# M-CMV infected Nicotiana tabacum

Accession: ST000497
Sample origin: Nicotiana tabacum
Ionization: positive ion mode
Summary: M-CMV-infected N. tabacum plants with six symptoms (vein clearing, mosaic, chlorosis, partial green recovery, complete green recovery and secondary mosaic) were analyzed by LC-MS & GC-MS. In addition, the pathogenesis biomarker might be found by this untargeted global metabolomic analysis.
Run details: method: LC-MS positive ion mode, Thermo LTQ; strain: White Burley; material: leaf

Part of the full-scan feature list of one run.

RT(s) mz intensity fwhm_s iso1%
341 536.2 2.0e5 3 45
341 538.2 7.2e4 3 46
343 895.7 9.2e4 9 -
343 278.5 7.2e4 3 -
343 306.2 2.4e5 2 21
343 256.4 1.9e5 2 25
343 311.4 8.5e4 2 24
343 289.3 7.8e4 3 27
344 686.2 9.6e4 3 54
344 301.3 8.5e4 5 -
344 102.1 7.9e4 5 -
345 163.1 1.5e5 6 -
346 282.5 1.6e5 2 -
346 682.2 9.0e5 2 -
346 331.3 2.8e5 2 22
346 948.8 8.2e4 4 74
346 348.2 5.9e6 2 20
346 683.1 5.0e6 2 32
346 353.4 3.1e6 2 23
346 681.9 3.8e5 2 -
346 421.2 1.3e5 3 26
347 893.7 4.5e5 8 58
347 614.4 9.9e4 6 31
349 340.6 1.1e5 2 25
349 96.0 2.9e5 9 -
350 756.7 9.5e4 3 47
351 771.8 5.7e5 3 44
351 766.4 3.3e5 3 45
352 429.5 1.5e5 3 28
353 95.6 1.9e5 3 -
353 778.7 8.4e4 3 58
355 86.8 7.5e5 16 -
355 95.6 1.6e5 5 -
356 432.3 8.1e4 3 40
357 880.2 9.9e4 5 -
357 903.8 8.9e4 6 66
358 961.8 8.3e4 3 60
358 284.4 2.9e5 2 18
360 792.4 3.4e6 3 43
360 613.7 1.2e5 3 54
360 791.9 5.9e5 4 -
360 391.2 2.9e5 2 26
361 797.8 2.5e6 4 50
361 388.1 1.1e5 2 29
362 376.2 6.1e6 2 20
362 714.4 6.5e5 3 45
362 737.9 4.1e5 2 -
362 359.3 2.7e5 2 23
362 739.0 6.7e6 2 38
362 381.4 2.5e6 2 25
362 96.0 4.0e5 4 -
362 736.9 3.4e5 3 -
364 876.7 7.4e4 3 76
365 700.5 3.7e5 3 44
365 95.5 1.3e5 4 -
365 180.1 7.6e4 5 -
365 699.8 9.8e4 4 -
366 411.9 1.9e6 3 11
366 810.4 1.8e6 4 -
366 417.5 8.3e5 3 30
366 825.8 1.2e5 3 -
367 395.3 1.4e7 3 24
367 811.2 9.5e6 2 49
367 808.2 9.6e5 3 40
367 803.0 7.9e5 3 -
367 826.8 2.5e5 2 47
367 801.8 1.8e5 5 -
367 408.5 8.2e4 3 -
367 805.1 1.5e7 2 -
367 806.6 9.6e6 3 -
367 714.4 7.5e5 2 41
367 802.3 3.4e5 3 -
367 409.6 1.8e5 4 -
368 410.9 6.8e5 2 -
368 409.0 1.5e5 4 -
368 454.1 8.1e4 3 -
368 610.2 3.2e5 3 60
368 612.3 1.3e5 3 43
369 95.8 2.2e5 3 -
369 906.2 1.1e5 4 74
369 609.6 8.0e4 2 -
370 701.5 2.2e5 9 40
370 608.4 1.0e5 4 -
370 982.2 8.5e4 3 52
370 987.8 7.4e4 3 56
371 880.2 1.2e5 12 49
372 903.9 8.1e4 10 -
373 931.7 1.2e5 2 51
374 700.5 4.3e5 9 -
374 594.3 1.9e5 4 28
374 409.3 9.0e4 2 -
374 160.9 2.1e5 10 -
374 699.8 1.3e5 9 -
374 742.4 1.3e5 3 53
375 773.8 1.7e5 5 47
376 767.8 9.9e4 4 -
376 638.6 8.1e4 5 45
376 768.4 4.3e5 5 50
377 780.7 3.8e5 3 53
377 186.8 2.4e5 4 -
378 198.8 1.7e5 15 -
378 180.9 1.7e5 8 -
379 96.7 3.7e6 18 -
379 93.0 1.4e5 13 -
379 95.7 5.7e5 3 -
380 180.1 1.0e5 37 -
381 181.9 9.3e4 8 -
382 97.8 1.6e5 16 -
382 96.1 1.2e6 9 -
384 195.8 3.9e5 21 19
385 95.7 4.0e5 8 -
386 195.2 9.5e4 8 -
387 84.0 3.2e5 30 -
387 198.0 9.1e4 37 -
390 96.1 6.6e5 9 -
390 115.9 2.3e5 20 -
394 195.1 7.5e4 7 -
397 95.6 2.0e5 7 -
403 96.1 3.5e5 6 -
408 209.9 7.3e4 29 -
